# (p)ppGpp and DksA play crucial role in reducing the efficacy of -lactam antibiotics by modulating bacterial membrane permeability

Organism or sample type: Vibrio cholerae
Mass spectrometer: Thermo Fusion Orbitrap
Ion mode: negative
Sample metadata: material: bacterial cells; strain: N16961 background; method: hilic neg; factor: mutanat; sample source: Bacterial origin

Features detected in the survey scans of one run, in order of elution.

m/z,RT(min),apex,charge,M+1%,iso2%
400.007,6.32,9.0e3,-,-,-
358.948,6.32,8.8e3,-,-,-
514.914,6.32,7.7e3,-,-,-
364.945,6.32,7.6e3,-,-,-
116.983,6.32,7.5e3,-,-,-
238.906,6.32,7.3e3,-,-,-
221.067,6.32,7.2e3,-,-,-
709.122,6.35,4.5e4,-,-,-
306.067,6.35,4.0e4,-,-,-
454.977,6.35,4.0e4,-,-,-
662.766,6.35,3.9e4,-,-,-
236.957,6.35,3.7e4,-,-,-
554.123,6.35,3.7e4,-,-,-
252.952,6.35,3.5e4,-,-,-
590.910,6.35,3.4e4,-,-,-
104.035,6.35,3.4e4,-,-,-
649.101,6.35,3.4e4,-,-,-
460.028,6.35,2.8e4,-,-,-
98.974,6.35,2.7e4,-,-,-
266.071,6.35,2.4e4,-,-,-
180.088,6.35,2.3e4,-,-,-
161.045,6.35,2.2e4,-,-,-
180.931,6.35,2.2e4,-,-,-
747.078,6.35,1.9e4,-,-,-
385.066,6.35,1.7e4,-,-,-
726.842,6.35,1.7e4,-,-,-
442.017,6.35,1.5e4,-,-,-
284.911,6.35,1.5e4,-,-,-
196.951,6.35,1.5e4,-,-,-
113.035,6.35,1.4e4,-,-,-
234.901,6.35,1.4e4,-,-,-
387.010,6.35,1.3e4,-,-,-
333.029,6.35,1.1e4,-,-,-
197.895,6.35,1.1e4,-,-,-
296.978,6.35,9.6e3,-,-,-
229.023,6.35,9.4e3,-,-,-
272.089,6.35,7.0e3,-,-,-
245.033,6.35,6.7e3,-,-,-
234.158,6.35,5.6e3,-,-,-
482.962,6.35,5.5e3,-,-,-
542.010,6.35,5.4e3,-,-,-
526.833,6.38,4.2e4,-,-,-
214.892,6.38,3.8e4,-,-,-
700.723,6.38,3.2e4,-,-,-
587.091,6.38,2.5e4,-,-,-
174.947,6.38,2.3e4,-,-,-
412.883,6.38,2.3e4,-,-,-
548.815,6.38,2.3e4,-,-,-
390.901,6.38,2.3e4,-,-,-
349.982,6.38,2.3e4,-,-,-
684.748,6.38,1.9e4,-,-,-
332.878,6.38,1.6e4,-,-,-
798.699,6.38,1.5e4,-,-,-
624.811,6.38,1.5e4,-,-,-
198.918,6.38,1.4e4,-,-,-
836.655,6.38,1.3e4,-,-,-
537.063,6.38,1.3e4,-,-,-
158.925,6.38,1.2e4,-,-,-
507.980,6.38,1.2e4,-,-,-
845.055,6.38,1.1e4,-,-,-
246.950,6.38,1.0e4,-,-,-
760.743,6.38,9.8e3,-,-,-
646.792,6.38,9.2e3,-,-,-
702.721,6.38,9.1e3,-,-,-
272.162,6.38,8.6e3,-,-,-
566.787,6.38,8.4e3,-,-,-
96.009,6.38,7.3e3,-,-,-
782.726,6.38,7.3e3,-,-,-
369.000,6.38,5.9e3,-,-,-
265.148,6.38,5.7e3,-,-,-
135.971,6.38,5.7e3,-,-,-
169.087,6.38,5.6e3,-,-,-
338.989,6.41,4.2e4,-,-,-
131.082,6.41,3.5e4,-,-,-
216.929,6.41,3.2e4,-,-,-
586.771,6.41,2.3e4,-,-,-
272.066,6.41,2.1e4,-,-,-
447.959,6.41,2.0e4,-,-,-
285.086,6.41,1.7e4,-,-,-
722.704,6.41,1.5e4,-,-,-
558.182,6.41,1.5e4,-,-,-
312.869,6.41,1.3e4,-,-,-
468.810,6.41,1.2e4,-,-,-
196.945,6.41,1.1e4,-,-,-
227.115,6.41,7.2e3,-,-,-
96.981,6.41,6.5e3,-,-,-
874.611,6.41,6.3e3,-,-,-
218.947,6.41,5.9e3,-,-,-
164.957,6.41,5.8e3,-,-,-
858.637,6.41,5.2e3,-,-,-
178.973,6.44,5.0e4,-,-,-
504.768,6.44,4.1e4,-,-,-
314.906,6.44,3.8e4,-,-,-
602.745,6.44,3.7e4,-,-,-
450.838,6.44,2.4e4,-,-,-
169.098,6.44,2.3e4,-,-,-
738.678,6.44,1.7e4,-,-,-
271.105,6.44,1.4e4,-,-,-
498.161,6.44,1.4e4,-,-,-
349.054,6.44,9.1e3,-,-,-
604.744,6.44,7.3e3,-,-,-
112.040,6.44,6.5e3,-,-,-
740.676,6.44,6.3e3,-,-,-
166.023,6.44,4.9e3,-,-,-
389.168,6.46,5.8e4,1,15,-
439.096,6.46,5.1e4,-,-,-
425.081,6.46,4.9e4,-,-,-
352.862,6.46,3.7e4,-,-,-
640.701,6.46,2.4e4,-,-,-
624.727,6.46,1.9e4,-,-,-
342.576,6.46,1.9e4,-,-,-
686.160,6.46,1.4e4,-,-,-
350.825,6.46,1.2e4,-,-,-
506.766,6.46,1.1e4,-,-,-
760.660,6.46,1.0e4,-,-,-
327.071,6.46,9.0e3,-,-,-
662.683,6.46,7.7e3,-,-,-
213.150,6.46,7.3e3,-,-,-
698.660,6.46,7.1e3,-,-,-
95.025,6.46,6.4e3,-,-,-
642.700,6.46,4.9e3,-,-,-
306.835,6.49,4.6e4,-,-,-
154.928,6.49,2.7e4,-,-,-
488.794,6.49,2.4e4,-,-,-
426.794,6.49,1.9e4,-,-,-
578.701,6.49,1.7e4,-,-,-
173.093,6.49,1.4e4,-,-,-
406.791,6.49,1.3e4,-,-,-
776.634,6.49,1.2e4,-,-,-
562.727,6.49,1.2e4,-,-,-
526.750,6.49,1.0e4,-,-,-
390.817,6.49,1.0e4,-,-,-
714.634,6.49,8.8e3,-,-,-
92.025,6.49,6.6e3,-,-,-
110.025,6.49,6.1e3,-,-,-
490.792,6.49,5.3e3,-,-,-
472.820,6.49,4.9e3,-,-,-
121.039,6.49,4.7e3,-,-,-
442.768,6.52,2.9e4,-,-,-
172.899,6.52,2.6e4,-,-,-
356.087,6.52,1.8e4,-,-,-
178.072,6.52,1.8e4,-,-,-
444.765,6.52,1.6e4,-,-,-
382.765,6.52,1.4e4,-,-,-
220.971,6.52,1.3e4,-,-,-
268.879,6.52,1.2e4,-,-,-
366.791,6.52,1.1e4,-,-,-
288.825,6.52,1.0e4,-,-,-
542.724,6.52,9.7e3,-,-,-
564.725,6.52,9.7e3,-,-,-
464.750,6.52,9.6e3,-,-,-
252.905,6.52,5.8e3,-,-,-
616.657,6.52,5.8e3,-,-,-
708.120,6.52,5.4e3,-,-,-
274.177,6.55,5.3e4,-,-,-
288.157,6.55,2.6e4,-,-,-
308.833,6.55,2.1e4,-,-,-
214.156,6.55,1.4e4,-,-,-
580.698,6.55,1.1e4,-,-,-
390.836,6.55,9.7e3,-,-,-
402.750,6.55,9.6e3,-,-,-
482.721,6.55,9.0e3,-,-,-
316.864,6.55,8.8e3,-,-,-
600.683,6.55,8.6e3,-,-,-
156.925,6.55,8.5e3,-,-,-
268.814,6.55,7.9e3,-,-,-
466.747,6.55,7.7e3,-,-,-
500.727,6.55,7.7e3,-,-,-
376.945,6.55,6.5e3,-,-,-
246.832,6.55,6.2e3,-,-,-
404.747,6.55,6.1e3,-,-,-
540.680,6.55,5.6e3,-,-,-
602.680,6.55,5.5e3,-,-,-
654.632,6.55,5.4e3,-,-,-
352.997,6.55,5.2e3,-,-,-
636.660,6.55,5.1e3,-,-,-
463.978,6.55,4.8e3,-,-,-
342.812,6.55,4.7e3,-,-,-
480.724,6.58,1.1e4,-,-,-
109.041,6.58,1.1e4,-,-,-
420.721,6.58,8.0e3,-,-,-
248.973,6.58,7.9e3,-,-,-
516.701,6.58,7.7e3,-,-,-
456.698,6.58,7.5e3,-,-,-
244.835,6.58,7.2e3,-,-,-
180.840,6.58,7.2e3,-,-,-
540.745,6.58,6.8e3,-,-,-
93.009,6.58,6.1e3,-,-,-
410.820,6.58,5.8e3,-,-,-
80.917,6.58,5.6e3,-,-,-
183.103,6.58,5.5e3,-,-,-
132.900,6.58,5.2e3,-,-,-
404.812,6.61,3.0e4,-,-,-
290.861,6.61,2.5e4,-,-,-
388.838,6.61,1.8e4,-,-,-
406.810,6.61,1.4e4,-,-,-
150.002,6.61,1.0e4,-,-,-
130.957,6.61,1.0e4,-,-,-
117.056,6.61,1.0e4,-,-,-
159.965,6.61,9.7e3,-,-,-
